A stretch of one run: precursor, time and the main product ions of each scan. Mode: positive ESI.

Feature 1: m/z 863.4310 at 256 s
>20%: m/z 173.1236 201.1186 272.1545 373.1990 183.1448
5-20%: m/z 173.0883 243.1032 325.1782 453.2351 211.1383 226.0756 342.2034 129.0987 342.1668 174.1260 552.2990 258.1022 212.0955 200.1331 199.1042 259.0887 183.1070 244.1060 252.1254 781.3884 426.2291 356.1827 355.1856 345.2052 212.1423 413.2074 228.1301 273.1552
<5%: m/z 299.1283 374.1999 145.0908

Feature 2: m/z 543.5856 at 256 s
>20%: m/z 215.1338 284.1326 256.1371 159.0875 156.0740 110.0693 125.0682 275.1191 197.1219 397.2105 225.0931 129.0636 526.2504 285.1375 240.0925
5-20%: m/z 293.1272 257.1420 243.1256 258.1009 127.0832 102.0528 398.2157 101.0690 255.1458 146.0871 155.0767 272.1682 451.1962 380.1620 169.0955 422.2059 314.1379 225.1157 170.1118 120.0775 239.1325

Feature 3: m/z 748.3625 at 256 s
>20%: m/z 203.0975
5-20%: m/z 318.1211 396.2138 564.2632 283.1327 172.1036 204.1005 226.1127 155.0773 185.0869 507.2424 730.3690 213.0817 389.1810 300.1108 115.0837 502.2654
<5%: m/z 565.2650 110.0694 633.3162

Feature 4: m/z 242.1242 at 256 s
>20%: m/z 168.0535 170.0499
5-20%: m/z 151.0269 116.0593 115.0513 169.0565 132.0778 133.0846 153.0266

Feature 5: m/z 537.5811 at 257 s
>20%: m/z 129.0988 110.0663 173.0872 213.0793 187.1041 120.0788 226.1491 226.1128 177.0984 104.0507 189.0823 197.1201 155.0791 159.0708 201.1178 252.1614 156.0735 216.1343 102.0519 183.1475 246.1737 166.0826
5-20%: m/z 215.0979 201.0788 214.1151 242.1220 173.1210 130.1017 139.0874 321.1499 265.1554 298.1643 227.0962 237.1221 251.1357 368.8724

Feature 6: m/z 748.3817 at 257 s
>20%: m/z 203.1026
5-20%: m/z 318.1284 564.2760 396.2234 283.1393 204.1052 226.1178 172.1076 155.0815 185.0919 730.3878 115.0860 507.2564 127.0869
<5%: m/z 213.0865 502.2755 300.1184

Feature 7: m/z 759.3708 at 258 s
>20%: m/z 203.1019 459.2146 658.3232 759.3711
5-20%: m/z 411.1485 318.1275 658.8218 396.2224 565.2847 445.2182 459.7125 515.7574 185.0922 204.1051 226.1173 340.1127 507.2536 283.1417 213.0860 172.1073 659.3233 129.1027 115.0863 564.2741 516.2592 445.7206 586.2626 225.0834 155.0831 601.3231 110.0702 510.2156 197.1284 587.2566 730.3806 600.8112

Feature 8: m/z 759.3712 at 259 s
>20%: m/z 203.1008 396.2242 226.1521 155.0782 658.3253 129.1006 318.1273
5-20%: m/z 459.2141 459.7164 445.2160 411.1489 515.7488 510.2187 546.2598 564.2727 233.1221 197.1303 445.7266 258.1149 516.2617 115.0900 586.2520 185.1684 452.1722 565.2969 300.1142 328.1665 200.1439 587.2640 169.1334 226.1180 143.1177 377.2198 713.3884 662.2856 235.1175

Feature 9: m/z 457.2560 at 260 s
>20%: m/z 143.0814 110.0717 129.1019 213.0852 235.1079 251.1473 147.1124 173.1276 191.0836 226.1530 283.1767 120.0793 201.1206
5-20%: m/z 206.1297 366.1734 223.1568 155.0816 246.1792 185.0906 162.1028 265.1697 378.1268 360.1573 127.0863 183.1086 224.1642 173.0738 324.2030 139.0811 214.1152 257.1414 307.2134 308.6948 170.0653 192.0859 242.1858

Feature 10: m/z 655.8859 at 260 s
>20%: m/z 312.1537 129.1018 294.1440 110.0707 120.0797 383.1914 655.8771 327.2007 213.0848 432.2492 355.1954 361.2046 482.2581 266.1517 262.1392 235.1178 560.3328 171.1133 568.3733 136.0751 379.1602 415.2593 287.2087 384.1970 283.1357 464.7936 143.1172 561.3428 127.0830 226.1173 337.2172 273.1389 115.0852 405.2249
5-20%: m/z 169.1282 228.1317

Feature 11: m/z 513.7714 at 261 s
>20%: m/z 155.0820 110.0717 129.1010 366.2114 463.2647 197.1266 120.0794 127.0851 166.0623 185.0904 235.1153 171.1140 300.2010 172.1097 254.1462 453.2028 398.6613 189.0887 186.0834 207.1191 228.1428 266.1114 141.0974 143.1163 269.1606 389.1977 200.1417 201.1228 212.1392 350.1792 152.0558 132.1007 141.0620 267.1142 337.1960 115.0854

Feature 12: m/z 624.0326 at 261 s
>20%: m/z 622.0292
5-20%: m/z 540.0054
<5%: m/z 477.9886

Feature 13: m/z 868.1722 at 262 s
>20%: m/z 110.0702 129.1020 169.0953 422.1281 640.7669 235.1186 231.1214 353.1084 186.0873 284.0842 173.1275 141.1022 275.1259 423.1333 412.1411 848.0013 157.0604 136.0766 440.1443 843.6686 848.4930 404.1207 541.1970 199.1083 376.1266 335.0988 849.0007 641.2653 656.2365 868.1653 394.1317 844.1961 395.1127 139.0498 704.2504 226.1195

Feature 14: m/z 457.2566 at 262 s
>20%: m/z 110.0700 143.0812 129.1016 120.0799 323.1797 155.0823 213.0871 141.1021 277.1713 195.1120 416.2467 182.1289 207.1157 324.1302 246.1823 191.0876 159.0771 192.0775 185.0957 147.1124 354.1937 201.1255 306.1170 396.2239 104.0579 165.1007 208.0694 235.1098 283.1794 269.1580 441.2068
5-20%: m/z 193.0755 197.1236 266.1524 419.2671 448.9019

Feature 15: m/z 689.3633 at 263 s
>20%: m/z 129.1028 110.0712 324.1292 217.0806 226.0821 155.1136 120.0791 181.0611 266.1605 185.1633 136.0727 209.1015 159.0758 130.0529 234.1239 452.2189 187.1066 461.2424 185.1308 148.0820 566.2875 277.1406 187.0739 362.1692 266.1180 159.0945 140.9982 213.1570 132.1016 197.1259 268.1085 155.0794 183.1101 276.1652 364.1845 147.1138

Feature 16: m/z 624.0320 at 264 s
>20%: m/z 622.0288
5-20%: m/z 540.0043
<5%: m/z 477.9876 558.0152

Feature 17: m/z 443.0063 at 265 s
>20%: m/z 201.1230 213.0868 129.1028 143.0815 185.0910 183.1124 226.1559 191.0834 229.1176 283.1759 155.0809 130.0872 173.1279
5-20%: m/z 343.1615 441.1971 265.1650 382.2426 202.1262 411.2663 127.0869 344.1401 228.1313 147.1129 120.0820 104.0536 156.1008 200.1381 138.0900 244.1637 213.1184 246.1781 141.1022 228.1657 354.2460 184.1003 383.2479

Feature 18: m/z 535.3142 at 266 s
>20%: m/z 129.1024 226.1519 110.0706 201.1243 120.0810 317.2156 183.1492 141.1030 213.0852 186.1251 382.1583 527.3566 312.1602 207.1138 127.0854 223.1043 239.1119 370.1992 484.2986 277.1252
5-20%: m/z 171.1133 185.0957 260.2002 211.1440 215.1085 283.1738 407.1788 412.1866 197.0585 268.1313 187.1085 152.0562 155.0795 169.0981 231.0937 197.1238

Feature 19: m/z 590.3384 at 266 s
>20%: m/z 213.0854 129.1016 201.1232 187.1074 344.1281 136.0768
5-20%: m/z 120.0798 191.0840 141.1003 143.0810 283.1747 127.0864 325.2175 326.1740 471.3279 528.3539 159.0909 256.1624 104.0530 240.1317 382.2355 226.1211 110.0702 387.1821 173.1316 216.1376 227.0984 252.1424 225.1607 354.2453 260.2000 147.1118 211.1419 454.1952 527.2943 130.0650

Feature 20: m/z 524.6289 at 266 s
>20%: m/z 129.1014 120.0809 213.0885 201.1244 229.1157 187.1062 159.1154 226.1530 110.0724 216.1356 233.1655 185.1302 325.2185 173.1294 175.1200 136.0746
5-20%: m/z 444.1725 258.1497 171.0707 339.2341 127.0884 341.2213 357.1839 256.1290 283.1707 485.3460 244.1496 242.1856 282.1779 215.1037 119.0415 240.1390 256.1670 427.1786 475.2640 103.0565

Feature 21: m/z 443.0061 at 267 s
>20%: m/z 201.1232 129.1018 213.0872 143.0814 127.0857 226.1557 229.1169 185.0908 202.1241
5-20%: m/z 147.1119 183.1121 441.1978 155.1166 200.1382 156.0994 191.0825 344.1273 173.1281 130.0871 280.1655 104.0520 144.0835 155.0809 246.1786 283.1743 228.1353 265.1653 211.1117 115.0872 343.1634 242.1880 364.2281 125.0709 139.0888 343.1969 112.0839

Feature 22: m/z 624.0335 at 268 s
>20%: m/z 622.0292
5-20%: m/z 540.0059 477.9887
<5%: m/z 558.0167

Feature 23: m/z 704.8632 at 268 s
>20%: m/z 116.0715 155.0785 396.2233 110.0721 129.1021 231.0989 226.1172 159.0908 120.0784 127.0876 172.1087 507.2482 213.1558 167.0947 185.0933 569.2527 226.1516 251.1456 156.0852 201.1230 445.2567 573.3610 235.1157 196.0564 232.1002 298.1003 213.0880
5-20%: m/z 348.2060 540.2983 564.7776 284.1572 673.3833 169.0937 227.1533 203.0629 514.2540

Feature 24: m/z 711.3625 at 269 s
>20%: m/z 129.1024 110.0715 211.1436 201.1201 156.0763 173.1264 116.0696 172.1065 515.2364 120.0812 244.1293 404.2108 216.1438 213.0866 226.1186 419.2269 240.1371 452.2445 638.2700 147.0787 187.1419 326.1702 484.2664 657.8628 628.2914 645.7995 487.2778 248.1027 169.1363 609.3060 445.2346 554.3021 159.0779 153.1003 402.1577 672.3687

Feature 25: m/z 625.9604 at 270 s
>20%: m/z 623.0298 624.0327 622.0270 201.1233
5-20%: m/z 541.0090 540.0092 147.0761 229.1169 216.1000 260.1580 559.0136 130.0500 129.1013
<5%: m/z 415.9717 215.1428 351.9614 287.1315 331.9567

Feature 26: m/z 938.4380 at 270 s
>20%: m/z 201.1227 515.2488 129.1026 260.1597 147.0759 229.1183 216.0974 168.0654 516.2451 586.2819 227.0995 426.2012 126.0580 270.1106 444.2096 202.1221 138.0555 287.1313 159.0895 212.1032 214.1229 327.1332 484.2897 266.1246 409.1772 130.0509 143.0830 199.0654 487.2516 763.3514 261.1619 201.0842 243.1329 497.2330 809.3668 186.0751

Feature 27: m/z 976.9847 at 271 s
>20%: m/z 605.2780 129.1027 284.1385 246.1234 606.2892 256.1428 499.7625 605.7990 110.0732 156.0769 861.3976 526.2653 500.2614 274.1173 641.8257 641.3199 716.3082 275.1260 694.3365 212.1028 549.2482 429.2220 693.8245 548.2571 147.0749 130.1058 380.1684 226.1154 247.1277 112.0881 840.1026 358.6586 844.3700 534.2779
5-20%: m/z 872.7621 293.1364

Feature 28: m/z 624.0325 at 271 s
>20%: m/z 622.0294
5-20%: m/z 540.0052
<5%: m/z 558.0152 477.9892

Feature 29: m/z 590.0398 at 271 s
>20%: m/z 156.0767 284.1385 256.1429 110.0702 159.0895 129.1030 129.0652 130.0642 215.1358 125.0722 225.0985 187.1063 141.1020 293.1337 451.2065 397.2162 240.0954 300.1630
5-20%: m/z 272.1761 296.1345 275.1270 257.1483 276.1228 187.0838 485.7540 350.6835 308.1437 548.2570 169.0958 201.1210 155.0804 226.1585 243.1284 285.1436 273.1597 213.0859

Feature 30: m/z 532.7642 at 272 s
>20%: m/z 156.0745 159.0910 110.0712 256.1438 386.1758 284.1364 275.1233 129.1030 254.1240 272.1739 499.2582 369.1494 201.1241 125.0711 225.0974 255.1432 397.2255 257.1462 314.1932 195.0753 130.0640 387.1811 155.0795 258.1028 129.0652 411.1968 214.0859 380.1673 266.1142 127.0856 365.1896 141.1017 240.0957 526.2605
5-20%: m/z 197.1010 102.0559

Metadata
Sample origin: Homo sapiens
Mass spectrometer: maXis
Material: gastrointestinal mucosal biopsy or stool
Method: aqueous extract, maXis
Project: Human dataset
Repository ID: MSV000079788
